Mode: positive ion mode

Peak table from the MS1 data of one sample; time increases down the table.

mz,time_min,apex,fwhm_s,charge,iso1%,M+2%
470.476,14.81,1.0e1,6,-,-,-
614.569,14.81,9.8e0,5,-,-,-
542.204,14.81,9.1e0,5,-,-,-
284.915,14.82,2.8e1,10,-,-,-
520.491,14.82,2.1e1,5,-,-,-
574.537,14.82,1.6e1,4,-,-,-
492.452,14.82,1.4e1,7,-,-,-
568.577,14.82,1.8e1,3,-,-,-
146.982,14.82,1.1e1,3,-,-,-
685.122,14.82,1.0e1,5,-,-,-
466.271,14.83,3.4e1,4,-,-,-
579.572,14.83,1.1e1,7,-,-,-
704.710,14.83,9.1e0,6,-,-,-
113.018,14.84,4.0e1,6,-,-,-
518.476,14.84,1.2e1,6,-,-,-
464.431,14.84,9.1e0,3,-,-,-
520.501,14.85,1.6e1,6,-,-,-
380.340,14.85,1.2e1,3,-,-,-
533.506,14.85,1.2e1,2,-,-,-
650.658,14.86,1.7e1,6,-,-,-
621.639,14.86,1.6e1,3,-,-,-
182.195,14.86,1.2e1,5,-,-,-
609.609,14.87,1.0e1,4,-,-,-
282.284,14.87,3.7e1,4,-,-,-
536.529,14.87,2.0e1,3,-,-,-
592.591,14.87,1.8e1,6,-,-,-
840.511,14.87,1.6e1,11,-,-,-
492.465,14.87,1.5e1,8,-,-,-
246.887,14.87,9.1e0,5,-,-,-
566.561,14.88,2.6e1,11,-,-,-
564.540,14.88,2.4e1,5,-,-,-
594.597,14.88,2.3e1,7,-,-,-
608.598,14.88,1.8e1,5,-,-,-
508.495,14.88,1.6e1,3,-,-,-
896.419,14.88,1.2e1,5,-,-,-
512.417,14.88,1.0e1,9,-,-,-
647.657,14.88,9.1e0,4,-,-,-
606.589,14.89,1.8e1,4,-,-,-
634.638,14.89,1.8e1,3,-,-,-
636.635,14.89,1.7e1,5,-,-,-
443.340,14.89,1.2e1,4,-,-,-
523.493,14.89,1.1e1,5,-,-,-
182.970,14.90,3.8e1,6,-,-,-
284.920,14.90,3.6e1,6,-,-,-
480.457,14.90,1.9e1,14,-,-,-
506.478,14.90,1.9e1,3,-,-,-
311.258,14.90,1.5e1,4,-,-,-
607.604,14.90,1.3e1,5,-,-,-
113.517,14.90,1.3e1,7,-,-,-
146.986,14.91,1.6e1,4,-,-,-
590.576,14.91,1.6e1,4,-,-,-
618.601,14.91,1.6e1,7,-,-,-
625.663,14.91,1.5e1,4,-,-,-
124.965,14.91,1.1e1,3,-,-,-
646.626,14.92,1.7e1,5,-,-,-
839.512,14.92,1.5e1,6,-,-,-
624.644,14.92,1.3e1,4,-,-,-
575.533,14.92,1.1e1,5,-,-,-
286.908,14.93,2.1e1,3,-,-,-
554.569,14.93,2.0e1,6,-,-,-
548.530,14.93,1.7e1,4,-,-,-
551.526,14.93,1.4e1,5,-,-,-
454.454,14.93,1.2e1,4,-,-,-
659.633,14.93,9.1e0,4,-,-,-
552.544,14.93,2.4e1,7,-,-,-
536.510,14.93,2.2e1,3,-,-,-
468.449,14.93,1.7e1,5,-,-,-
244.897,14.93,1.5e1,5,-,-,-
521.498,14.93,1.4e1,4,-,-,-
630.600,14.93,1.4e1,4,-,-,-
651.654,14.93,1.1e1,4,-,-,-
144.988,14.94,2.9e1,7,-,-,-
562.547,14.94,2.5e1,4,-,-,-
101.014,14.94,2.0e1,7,-,-,-
620.618,14.94,1.9e1,4,-,-,-
245.887,14.95,4.5e1,12,-,-,-
610.621,14.95,2.0e1,4,-,-,-
609.626,14.95,1.4e1,4,-,-,-
616.585,14.95,1.2e1,3,-,-,-
113.972,14.95,1.2e1,4,-,-,-
142.997,14.96,2.3e1,5,-,-,-
539.207,14.96,2.1e1,8,-,-,-
622.636,14.96,1.8e1,3,-,-,-
498.498,14.96,1.6e1,4,-,-,-
579.561,14.96,1.4e1,3,-,-,-
182.195,14.96,1.4e1,4,-,-,-
464.436,14.96,1.1e1,5,-,-,-
584.494,14.96,1.1e1,5,-,-,-
528.558,14.96,1.1e1,3,-,-,-
239.243,14.96,9.1e0,4,-,-,-
580.572,14.97,2.7e1,8,-,-,-
664.667,14.97,1.7e1,4,-,-,-
606.600,14.97,1.6e1,3,-,-,-
580.582,14.98,2.5e1,8,-,-,-
647.627,14.98,1.3e1,3,-,-,-
478.444,14.98,1.3e1,4,-,-,-
182.966,14.98,4.6e1,9,-,-,-
449.267,14.98,2.5e1,4,-,-,-
551.535,14.98,1.9e1,5,-,-,-
659.643,14.98,1.3e1,7,-,-,-
623.635,14.98,1.2e1,3,-,-,-
207.028,14.98,9.3e0,3,-,-,-
518.486,14.99,1.2e1,5,-,-,-
641.137,14.99,1.2e1,6,-,-,-
484.492,14.99,1.1e1,9,-,-,-
114.018,15.00,2.9e1,6,-,-,-
576.544,15.00,2.3e1,6,-,-,-
602.561,15.00,2.1e1,4,-,-,-
304.980,15.00,1.9e1,10,-,-,-
565.554,15.00,1.5e1,4,-,-,-
672.649,15.00,1.3e1,4,-,-,-
443.336,15.00,1.0e1,4,-,-,-
524.520,15.01,2.6e1,4,-,-,-
337.175,15.01,2.4e1,4,-,-,-
578.560,15.01,2.4e1,8,-,-,-
566.572,15.01,2.2e1,5,-,-,-
244.891,15.01,1.8e1,4,-,-,-
484.482,15.01,1.7e1,10,-,-,-
682.174,15.01,1.3e1,5,-,-,-
466.452,15.01,1.2e1,5,-,-,-
284.917,15.02,4.3e1,4,-,-,-
508.274,15.02,3.0e1,7,-,-,-
449.276,15.02,2.8e1,5,-,-,-
592.578,15.02,2.6e1,9,-,-,-
506.480,15.02,2.2e1,4,-,-,-
485.288,15.03,4.2e1,6,1,26,-
244.885,15.03,2.0e1,8,-,-,-
512.518,15.03,1.5e1,3,-,-,-
101.965,15.03,1.4e1,6,-,-,-
336.323,15.03,1.3e1,5,-,-,-
689.124,15.03,9.1e0,6,-,-,-
662.677,15.04,1.8e1,4,-,-,-
117.967,15.04,1.7e1,5,-,-,-
549.509,15.04,1.5e1,9,-,-,-
523.256,15.04,1.5e1,6,-,-,-
684.152,15.04,1.2e1,6,-,-,-
282.283,15.04,1.1e1,10,-,-,-
215.893,15.04,1.0e1,6,-,-,-
582.599,15.04,2.0e1,5,-,-,-
492.454,15.04,1.7e1,4,-,-,-
145.961,15.05,5.0e1,5,-,-,-
142.997,15.05,3.6e1,4,-,-,-
536.522,15.05,2.6e1,7,-,-,-
576.553,15.05,2.3e1,4,-,-,-
100.962,15.05,2.3e1,9,-,-,-
553.556,15.05,1.7e1,8,-,-,-
467.284,15.06,4.3e1,8,-,-,-
302.981,15.06,3.6e1,10,-,-,-
534.499,15.06,2.4e1,6,-,-,-
646.641,15.06,2.0e1,7,-,-,-
466.440,15.06,1.9e1,2,-,-,-
861.473,15.06,1.6e1,5,-,-,-
638.654,15.06,1.5e1,7,-,-,-
603.581,15.06,1.4e1,6,-,-,-
563.541,15.06,1.4e1,4,-,-,-
527.543,15.06,1.0e1,3,-,-,-
507.473,15.06,9.1e0,5,-,-,-
245.885,15.07,5.0e1,14,-,-,-
467.275,15.07,4.1e1,6,-,-,-
485.292,15.07,3.9e1,4,-,-,-
648.646,15.07,2.6e1,7,-,-,-
660.640,15.07,1.6e1,7,-,-,-
567.568,15.07,1.6e1,8,-,-,-
927.252,15.07,1.6e1,4,-,-,-
605.585,15.07,1.3e1,10,-,-,-
521.494,15.07,1.3e1,6,-,-,-
548.530,15.08,2.7e1,4,-,-,-
114.015,15.08,2.4e1,4,-,-,-
146.986,15.08,2.4e1,8,-,-,-
560.518,15.08,2.2e1,17,-,-,-
619.592,15.08,2.1e1,5,-,-,-
111.978,15.08,1.4e1,4,-,-,-
207.021,15.08,9.3e0,3,-,-,-
508.479,15.09,3.3e1,4,-,-,-
596.606,15.09,1.8e1,4,-,-,-
670.621,15.09,1.1e1,5,-,-,-
271.099,15.09,1.0e1,4,-,-,-
183.968,15.09,9.9e0,6,-,-,-
546.500,15.09,2.8e1,5,-,-,-
582.234,15.09,1.7e1,8,-,-,-
539.197,15.09,1.5e1,4,-,-,-
543.205,15.10,3.8e1,11,-,-,-
561.536,15.10,1.6e1,4,-,-,-
575.532,15.10,1.3e1,3,-,-,-
637.655,15.10,1.1e1,3,-,-,-
165.994,15.11,4.5e1,31,-,-,-
110.020,15.11,2.9e1,30,-,-,-
496.488,15.11,2.3e1,5,-,-,-
593.576,15.11,1.7e1,4,-,-,-
338.344,15.11,1.6e1,6,-,-,-
687.145,15.11,1.5e1,6,1,53,-
651.658,15.11,1.4e1,6,-,-,-
656.619,15.11,1.0e1,6,-,-,-
284.913,15.12,4.6e1,7,-,-,-
508.279,15.12,3.7e1,16,-,-,-
580.590,15.12,3.1e1,4,-,-,-
618.594,15.12,2.4e1,6,-,-,-
601.546,15.12,1.7e1,5,-,-,-
645.610,15.12,1.4e1,3,-,-,-
465.266,15.12,1.3e1,5,-,-,-
